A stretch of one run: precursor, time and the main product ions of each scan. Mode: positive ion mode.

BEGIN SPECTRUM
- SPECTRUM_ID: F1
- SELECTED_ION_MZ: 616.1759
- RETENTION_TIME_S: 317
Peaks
  243.9427; 135
  245.9378; 83
  246.9205; 155
  247.9337; 79
  254.9263; 75
  267.9450; 82
  288.9317; 75
  299.1387; 126
  311.9539; 97
  324.1382; 98
  329.9581; 100
  331.9524; 81
  438.1769; 75
  483.1329; 73
  498.1507; 502
  499.1436; 152
  557.1651; 554
  558.1647; 130
  613.2882; 174
  614.1818; 89
  614.2794; 91
  616.1760; 999
END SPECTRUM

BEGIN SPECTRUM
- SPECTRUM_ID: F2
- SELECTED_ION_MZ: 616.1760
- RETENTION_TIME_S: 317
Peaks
  167.9393; 42
  207.9865; 44
  212.9160; 43
  247.9317; 73
  252.9320; 44
  267.9414; 39
  269.9361; 48
  274.9288; 55
  289.9407; 61
  331.9558; 44
  475.9945; 49
  484.1341; 39
  497.1417; 120
  498.1513; 222
  499.1524; 97
  540.0251; 62
  557.1648; 202
  558.1356; 44
  558.1749; 72
  613.2839; 96
  614.1756; 108
  616.1791; 999
END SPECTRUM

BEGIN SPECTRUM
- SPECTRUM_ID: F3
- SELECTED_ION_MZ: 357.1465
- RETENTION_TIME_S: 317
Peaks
  83.0804; 80
  91.0536; 83
  111.0412; 110
  118.9206; 100
  144.0559; 83
  147.0501; 86
  162.1381; 93
  179.1616; 113
  180.1479; 90
  195.1381; 80
  201.1642; 103
  207.1378; 83
  241.1310; 86
  245.1537; 86
  255.1821; 133
  297.0479; 80
  313.1856; 80
  337.2498; 110
  339.2597; 90
  341.1750; 80
  348.6804; 83
  357.1474; 999
END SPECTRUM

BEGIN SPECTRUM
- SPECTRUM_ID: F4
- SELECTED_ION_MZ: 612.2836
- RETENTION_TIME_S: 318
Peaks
  185.1339; 153
  271.1422; 110
  300.1660; 159
  315.1828; 159
  317.1755; 264
  324.1302; 230
  326.1450; 184
  331.1918; 120
  343.1357; 184
  346.1020; 135
  467.2274; 113
  479.2355; 270
  483.1486; 113
  498.1513; 172
  499.1508; 264
  510.1796; 123
  552.2535; 116
  556.1723; 126
  557.1625; 656
  568.3443; 116
  610.1515; 116
  612.2872; 999
END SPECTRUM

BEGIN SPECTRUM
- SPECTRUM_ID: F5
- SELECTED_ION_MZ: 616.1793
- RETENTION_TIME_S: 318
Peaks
  204.9718; 80
  227.9229; 111
  228.9068; 78
  243.9386; 127
  245.9368; 119
  247.9306; 145
  267.9438; 80
  274.9293; 73
  329.9630; 96
  336.3141; 99
  393.9641; 76
  455.9870; 96
  494.0083; 73
  496.1473; 78
  498.1479; 181
  499.1554; 109
  540.0082; 200
  557.1610; 366
  558.0182; 111
  558.1473; 77
  613.2917; 175
  616.1784; 999
END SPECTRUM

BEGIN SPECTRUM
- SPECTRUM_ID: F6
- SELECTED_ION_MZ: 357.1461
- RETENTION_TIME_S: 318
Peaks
  106.0777; 58
  107.0852; 44
  110.0567; 38
  121.0656; 50
  151.1136; 46
  157.0658; 42
  175.1166; 44
  199.0366; 40
  201.0402; 52
  211.0383; 46
  211.1086; 46
  229.1038; 44
  242.1971; 32
  244.9470; 40
  247.2319; 46
  337.2395; 72
  338.2155; 40
  355.2520; 128
  357.1461; 999
END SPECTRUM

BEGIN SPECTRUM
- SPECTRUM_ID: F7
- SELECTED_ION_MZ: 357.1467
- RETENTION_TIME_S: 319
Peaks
  95.0134; 77
  144.0286; 52
  162.1378; 35
  229.1490; 48
  231.1017; 46
  301.1725; 48
  321.1069; 41
  332.1942; 87
  333.1957; 48
  337.1808; 41
  339.2411; 41
  340.1748; 66
  344.1131; 54
  355.2605; 172
  357.1452; 999
END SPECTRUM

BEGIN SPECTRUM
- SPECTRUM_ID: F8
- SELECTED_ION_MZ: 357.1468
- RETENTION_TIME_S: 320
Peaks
  83.0858; 81
  95.0833; 66
  105.0695; 136
  161.0653; 60
  201.1581; 45
  203.1391; 45
  235.0366; 50
  277.0027; 47
  278.0157; 47
  304.0579; 87
  310.2077; 100
  315.1989; 58
  316.1646; 55
  316.9630; 47
  323.2429; 110
  324.2399; 55
  332.1985; 42
  333.2060; 55
  355.2676; 63
  357.1474; 999
END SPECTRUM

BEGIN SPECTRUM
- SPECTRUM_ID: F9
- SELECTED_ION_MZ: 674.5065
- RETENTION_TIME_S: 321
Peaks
  87.0540; 204
  89.0626; 216
  117.0886; 290
  118.0868; 197
  125.0228; 222
  131.0688; 240
  175.1318; 204
  233.1765; 284
  296.2251; 191
  343.1234; 259
  357.1457; 456
  377.2429; 185
  391.2172; 197
  473.3054; 191
  477.3835; 210
  579.1081; 197
  624.0702; 191
  631.1811; 197
  656.3076; 191
  657.4909; 234
  658.4837; 197
  674.4975; 999
END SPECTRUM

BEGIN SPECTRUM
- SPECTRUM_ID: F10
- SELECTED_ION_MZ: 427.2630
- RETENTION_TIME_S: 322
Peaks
  135.0822; 71
  142.0259; 88
  145.1033; 71
  151.0757; 79
  155.0174; 108
  169.0839; 71
  203.8712; 93
  211.2044; 82
  216.0643; 110
  217.0645; 85
  253.1940; 79
  254.2541; 161
  269.1948; 85
  285.2408; 999
  286.2404; 136
  365.2169; 79
  386.4133; 74
  389.1429; 105
  405.1915; 116
  408.2494; 150
  409.2811; 88
  425.2502; 127
END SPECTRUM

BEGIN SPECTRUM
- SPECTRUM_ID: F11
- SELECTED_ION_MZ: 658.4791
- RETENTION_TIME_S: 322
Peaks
  117.0898; 430
  118.0944; 157
  175.1307; 432
  176.1299; 123
  233.1752; 408
  234.1832; 84
  291.2118; 137
  343.1284; 214
  349.2489; 97
  357.1482; 130
  497.7643; 104
  498.1427; 141
  557.1613; 322
  558.1667; 148
  614.1921; 157
  615.1854; 185
  616.1778; 999
  617.1799; 500
  618.1910; 161
  655.3193; 143
  656.3729; 110
  658.4843; 84
END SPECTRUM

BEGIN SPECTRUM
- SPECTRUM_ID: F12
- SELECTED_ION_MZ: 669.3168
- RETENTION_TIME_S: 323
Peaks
  175.1343; 74
  205.1150; 126
  264.1236; 89
  265.1917; 144
  300.1014; 74
  332.1519; 104
  357.1475; 999
  358.0674; 77
  358.1584; 221
  359.1431; 190
  490.7106; 113
  521.2675; 83
  566.2770; 80
  586.2906; 83
  607.3173; 86
  613.3829; 101
  616.1684; 120
  632.1580; 74
  642.3360; 74
  648.3807; 92
  650.4483; 80
  669.3179; 77
END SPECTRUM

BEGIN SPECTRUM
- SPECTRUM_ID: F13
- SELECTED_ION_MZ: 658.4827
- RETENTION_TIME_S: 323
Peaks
  115.0726; 308
  117.0914; 338
  175.1324; 643
  205.0269; 101
  233.1731; 151
  273.0335; 107
  283.1487; 95
  291.2155; 133
  292.2157; 104
  295.1205; 98
  343.1277; 231
  484.1312; 107
  498.1499; 329
  499.1520; 246
  557.1617; 486
  614.1887; 119
  616.1802; 999
  617.1778; 448
  618.1735; 107
  641.3117; 113
  655.3232; 119
  658.4825; 148
END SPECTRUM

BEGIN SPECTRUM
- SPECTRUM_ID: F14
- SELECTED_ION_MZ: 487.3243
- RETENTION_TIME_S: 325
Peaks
  95.0838; 73
  105.0684; 78
  145.0997; 73
  155.0927; 78
  158.0138; 68
  162.1148; 244
  219.1536; 70
  227.0936; 68
  248.1683; 83
  250.1790; 95
  300.8232; 70
  353.2215; 100
  357.1313; 70
  414.2573; 70
  421.1175; 135
  428.2423; 80
  444.1523; 143
  445.2088; 85
  445.2812; 113
  447.2294; 148
  485.1295; 128
  487.3265; 999
END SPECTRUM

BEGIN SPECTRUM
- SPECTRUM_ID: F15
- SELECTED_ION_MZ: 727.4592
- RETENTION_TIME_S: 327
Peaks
  241.2110; 38
  357.2883; 34
  411.3228; 34
  415.2820; 999
  415.7567; 34
  416.2842; 265
  417.2775; 79
  433.2925; 198
  725.3293; 49
END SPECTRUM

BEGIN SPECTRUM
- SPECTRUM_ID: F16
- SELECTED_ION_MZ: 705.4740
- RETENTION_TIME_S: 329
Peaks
  121.0984; 39
  124.0766; 39
  133.1017; 83
  145.1020; 46
  149.1317; 46
  175.1464; 40
  207.1335; 38
  215.1783; 43
  225.1610; 53
  247.1699; 53
  261.1864; 45
  297.2118; 47
  337.2533; 209
  338.2554; 41
  339.2678; 41
  355.2644; 524
  356.2673; 69
  357.2773; 999
  358.2780; 136
  373.2740; 468
  374.2772; 117
  375.2879; 110
END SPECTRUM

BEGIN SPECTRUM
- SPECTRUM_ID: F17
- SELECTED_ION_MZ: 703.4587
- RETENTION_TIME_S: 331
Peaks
  98.9837; 102
  135.1128; 105
  147.1184; 153
  149.1316; 147
  160.9479; 147
  169.0980; 121
  229.2018; 131
  292.1676; 109
  337.2514; 271
  344.1299; 105
  355.2617; 689
  356.2710; 243
  357.1499; 335
  357.2805; 887
  364.1858; 160
  371.1625; 326
  373.2757; 999
  374.2703; 207
  401.2477; 147
  405.3299; 118
  558.7745; 147
  563.3167; 105
END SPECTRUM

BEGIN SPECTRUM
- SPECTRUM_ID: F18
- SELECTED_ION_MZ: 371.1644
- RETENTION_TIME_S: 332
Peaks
  79.0504; 104
  81.0691; 94
  83.0837; 85
  91.0529; 91
  99.0278; 101
  143.0825; 88
  145.1020; 156
  148.9751; 101
  151.0446; 101
  169.0983; 111
  177.1642; 107
  187.1413; 137
  197.1317; 85
  199.1472; 94
  239.1872; 85
  254.2046; 104
  337.2539; 283
  347.2160; 101
  355.2312; 124
  355.2646; 651
  369.1947; 133
  371.1607; 999
END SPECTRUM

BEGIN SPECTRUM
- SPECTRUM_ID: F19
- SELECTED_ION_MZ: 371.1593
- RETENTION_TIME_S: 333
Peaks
  91.0529; 762
  115.0568; 631
  133.1008; 841
  153.0879; 683
  155.0013; 920
  160.1190; 999
  198.1155; 657
  207.1350; 657
  209.1282; 605
  226.1840; 814
  227.1272; 605
  233.2033; 657
  242.1342; 814
  259.1710; 657
  261.1261; 657
  269.2350; 788
  301.2199; 657
  308.1888; 736
  327.1965; 709
  346.2274; 920
  369.2254; 841
  369.2621; 631
END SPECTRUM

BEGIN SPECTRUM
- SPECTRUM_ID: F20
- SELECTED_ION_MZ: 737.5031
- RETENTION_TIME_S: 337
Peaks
  125.0612; 17
  172.1096; 16
  175.1247; 18
  211.1209; 23
  242.1348; 16
  249.1843; 25
  305.1844; 18
  339.3124; 18
  351.1614; 21
  357.1415; 18
  375.2787; 18
  379.0758; 18
  384.1981; 17
  402.0670; 17
  403.7008; 18
  581.7862; 25
  622.3503; 22
  679.2992; 19
  718.4297; 23
  734.5271; 27
  734.9443; 30
  737.4992; 999
END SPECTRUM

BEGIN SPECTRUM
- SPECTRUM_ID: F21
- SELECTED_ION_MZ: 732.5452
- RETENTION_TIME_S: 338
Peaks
  102.0876; 191
  131.0677; 207
  175.1401; 228
  206.1356; 223
  217.1945; 155
  223.0630; 217
  233.1758; 310
  293.1893; 150
  349.1803; 166
  353.9763; 155
  358.1337; 150
  365.1372; 160
  371.2342; 259
  419.1776; 254
  485.7099; 171
  615.2849; 166
  640.8603; 166
  685.4542; 150
  693.5640; 160
  720.9246; 171
  729.4294; 186
  732.5377; 999
END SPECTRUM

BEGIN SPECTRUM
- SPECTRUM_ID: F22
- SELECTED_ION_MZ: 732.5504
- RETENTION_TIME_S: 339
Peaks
  117.0899; 254
  137.0718; 242
  163.1118; 164
  262.1028; 170
  291.2170; 182
  301.1568; 248
  311.1396; 176
  327.1798; 218
  331.2667; 164
  349.0710; 182
  362.0472; 212
  366.1609; 200
  372.1645; 206
  415.2502; 200
  417.3452; 218
  512.6558; 200
  585.3159; 176
  638.6883; 176
  728.5393; 176
  729.3411; 248
  729.4329; 248
  732.5526; 999
END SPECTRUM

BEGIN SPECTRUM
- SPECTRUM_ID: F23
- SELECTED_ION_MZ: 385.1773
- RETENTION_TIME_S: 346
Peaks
  81.0711; 52
  125.1300; 64
  147.1156; 94
  173.1357; 52
  175.1472; 109
  191.1843; 62
  243.2082; 54
  284.2482; 52
  297.2731; 44
  327.2653; 67
  332.1768; 42
  335.2025; 47
  342.2161; 54
  343.1606; 49
  343.1845; 62
  344.2124; 54
  359.2161; 74
  360.2207; 99
  361.2338; 54
  385.1787; 999
END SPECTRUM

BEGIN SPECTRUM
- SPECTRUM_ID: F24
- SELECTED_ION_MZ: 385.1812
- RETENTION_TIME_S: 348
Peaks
  79.0529; 70
  126.9759; 64
  140.9984; 96
  141.0900; 53
  145.0053; 88
  173.1347; 67
  199.1437; 53
  311.2618; 61
  343.2210; 50
  359.2209; 64
  359.9757; 53
  361.2265; 47
  361.3729; 111
  369.1804; 76
  383.1956; 58
  383.2308; 50
  383.2936; 61
  385.1786; 999
END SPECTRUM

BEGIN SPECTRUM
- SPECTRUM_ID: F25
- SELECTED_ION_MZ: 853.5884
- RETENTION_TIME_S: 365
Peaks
  118.0937; 34
  123.1195; 65
  155.1003; 39
  231.1680; 33
  245.1528; 33
  288.1338; 35
  296.6906; 41
  385.1807; 45
  556.7435; 45
  557.3493; 38
  560.3929; 44
  622.3660; 45
  628.5027; 34
  629.2061; 46
  667.9126; 38
  728.4430; 42
  765.9662; 37
  793.3912; 52
  794.0441; 37
  835.0318; 37
  850.2925; 39
  853.5908; 999
END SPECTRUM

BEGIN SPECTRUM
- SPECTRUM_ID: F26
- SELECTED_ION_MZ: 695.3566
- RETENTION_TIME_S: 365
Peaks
  137.1314; 336
  144.0633; 318
  175.1501; 371
  185.1319; 327
  237.1370; 283
  255.1924; 283
  273.1475; 283
  301.8422; 477
  320.1527; 389
  345.1620; 353
  414.4550; 336
  515.3028; 389
  517.2785; 521
  577.2921; 460
  615.3430; 309
  627.3425; 424
  635.3466; 999
  638.3206; 601
  643.3394; 371
  659.3754; 380
  670.4061; 300
  692.3397; 309
END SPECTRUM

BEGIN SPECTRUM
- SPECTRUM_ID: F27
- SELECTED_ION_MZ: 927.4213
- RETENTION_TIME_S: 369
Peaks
  89.0635; 99
  95.0093; 96
  176.1113; 102
  181.0926; 124
  183.1178; 105
  208.1231; 111
  209.1327; 111
  247.1252; 99
  265.2015; 99
  305.2226; 142
  365.2542; 111
  385.1715; 186
  425.2925; 220
  525.2661; 130
  695.3479; 111
  747.3665; 139
  807.3791; 145
  867.3807; 300
  868.4100; 182
  924.1103; 99
  925.4320; 470
  927.4152; 999
END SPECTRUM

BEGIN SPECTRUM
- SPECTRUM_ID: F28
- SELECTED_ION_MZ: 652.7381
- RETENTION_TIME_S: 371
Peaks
  89.0586; 302
  117.0887; 263
  121.0642; 287
  124.0809; 347
  133.0836; 619
  134.0888; 247
  175.0950; 199
  177.1105; 383
  221.1369; 507
  291.2311; 287
  309.1906; 202
  333.2136; 208
  407.2087; 275
  495.2610; 250
  645.4102; 269
  646.7172; 395
  647.0612; 320
  647.4078; 250
  650.6744; 217
  650.7440; 302
  651.0701; 281
  652.7374; 999
END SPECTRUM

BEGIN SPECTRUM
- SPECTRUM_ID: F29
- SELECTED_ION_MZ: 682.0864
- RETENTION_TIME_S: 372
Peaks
  85.0988; 93
  89.0588; 423
  127.1451; 135
  133.0852; 538
  144.0769; 291
  177.1092; 111
  189.1068; 93
  221.1372; 115
  247.2026; 202
  291.2290; 256
  407.2049; 276
  451.2291; 195
  495.2516; 100
  567.3013; 107
  670.3820; 91
  675.0897; 122
  676.0573; 119
  678.7739; 106
  679.7231; 91
  680.0925; 239
  680.4401; 297
  682.0844; 999
END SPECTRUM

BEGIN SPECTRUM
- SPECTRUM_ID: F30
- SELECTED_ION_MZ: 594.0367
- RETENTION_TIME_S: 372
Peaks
  85.1022; 299
  89.0589; 930
  121.0637; 238
  131.0690; 182
  133.0849; 999
  146.0926; 196
  155.1004; 153
  165.0887; 165
  166.0917; 141
  177.1110; 501
  199.1269; 138
  210.1161; 191
  221.1396; 148
  247.2043; 341
  254.1448; 330
  291.2299; 153
  355.2269; 136
  407.1965; 153
  586.7068; 153
  588.0216; 163
  592.0527; 196
  594.0362; 377
END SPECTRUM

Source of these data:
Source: Homo sapiens
MS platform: maXis
Study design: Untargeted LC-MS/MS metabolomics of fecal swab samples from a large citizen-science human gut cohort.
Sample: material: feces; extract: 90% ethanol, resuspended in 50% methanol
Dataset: AmericanGut3K dataset
Keywords: Fecal
